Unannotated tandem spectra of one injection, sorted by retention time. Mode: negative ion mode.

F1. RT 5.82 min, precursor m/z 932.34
mz,intensity
126.91,100

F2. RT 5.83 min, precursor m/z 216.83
mz,intensity
172.84,100

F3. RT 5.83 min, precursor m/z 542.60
mz,intensity
126.91,100

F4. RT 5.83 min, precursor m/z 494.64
mz,intensity
126.91,100
252.75,13

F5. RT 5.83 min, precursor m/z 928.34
mz,intensity
126.91,100

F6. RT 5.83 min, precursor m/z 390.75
mz,intensity
126.90,100
270.82,95

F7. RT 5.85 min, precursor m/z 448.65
mz,intensity
126.91,100

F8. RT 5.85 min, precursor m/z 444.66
mz,intensity
126.91,100

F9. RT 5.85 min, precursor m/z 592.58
mz,intensity
126.91,100

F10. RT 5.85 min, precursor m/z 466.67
mz,intensity
126.91,100

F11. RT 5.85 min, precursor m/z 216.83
mz,intensity
172.84,100

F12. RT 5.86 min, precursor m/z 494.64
mz,intensity
126.91,100

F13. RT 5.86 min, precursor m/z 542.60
mz,intensity
126.91,100

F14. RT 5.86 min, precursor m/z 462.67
mz,intensity
126.90,100

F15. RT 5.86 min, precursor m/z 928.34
mz,intensity
126.91,100

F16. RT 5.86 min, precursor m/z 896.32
mz,intensity
126.91,100
446.66,60
448.65,39

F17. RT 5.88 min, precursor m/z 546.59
mz,intensity
126.91,100

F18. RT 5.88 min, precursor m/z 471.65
mz,intensity
231.89,100

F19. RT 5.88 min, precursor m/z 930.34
mz,intensity
126.91,100

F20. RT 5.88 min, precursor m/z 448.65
mz,intensity
126.91,100

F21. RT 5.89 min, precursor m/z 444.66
mz,intensity
126.91,100

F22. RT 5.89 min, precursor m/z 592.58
mz,intensity
126.91,100

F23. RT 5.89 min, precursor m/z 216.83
mz,intensity
172.84,100

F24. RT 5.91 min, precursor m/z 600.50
mz,intensity
126.91,33
250.75,56
252.75,90
254.75,35
268.83,76
330.83,54
332.82,100
346.74,79
348.74,79
440.66,42

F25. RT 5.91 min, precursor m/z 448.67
mz,intensity
126.91,100

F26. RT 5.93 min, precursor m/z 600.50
mz,intensity
126.91,33
250.75,45
252.75,100
268.83,85
276.75,61
330.74,39
330.83,31
332.82,34
346.74,40
348.74,77

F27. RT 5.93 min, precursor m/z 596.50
mz,intensity
126.91,100
162.27,4
248.76,5
250.75,13
266.83,12
268.83,8
274.75,7
344.74,10
346.74,10
438.67,4

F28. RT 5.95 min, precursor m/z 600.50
mz,intensity
126.91,57
250.76,100
252.75,83
268.83,89
274.76,41
276.75,37
311.88,35
332.82,46
346.74,70
348.74,67

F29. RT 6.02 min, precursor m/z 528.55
mz,intensity
126.90,100
248.75,5
250.75,9
252.75,5
288.79,4
369.74,4

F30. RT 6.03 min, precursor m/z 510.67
mz,intensity
126.91,100
137.06,28
428.74,40
430.74,27

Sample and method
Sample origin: Asparagopsis taxiformis
Mass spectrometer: Bruker timsTOF
Preparation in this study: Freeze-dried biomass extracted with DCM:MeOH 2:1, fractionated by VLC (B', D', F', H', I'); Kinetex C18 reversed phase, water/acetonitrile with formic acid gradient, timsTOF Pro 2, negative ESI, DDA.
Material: gametophyte thalli
Sampling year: 2023
Time: Summer
Sample: month: 6; fractiontype: F'
Dataset: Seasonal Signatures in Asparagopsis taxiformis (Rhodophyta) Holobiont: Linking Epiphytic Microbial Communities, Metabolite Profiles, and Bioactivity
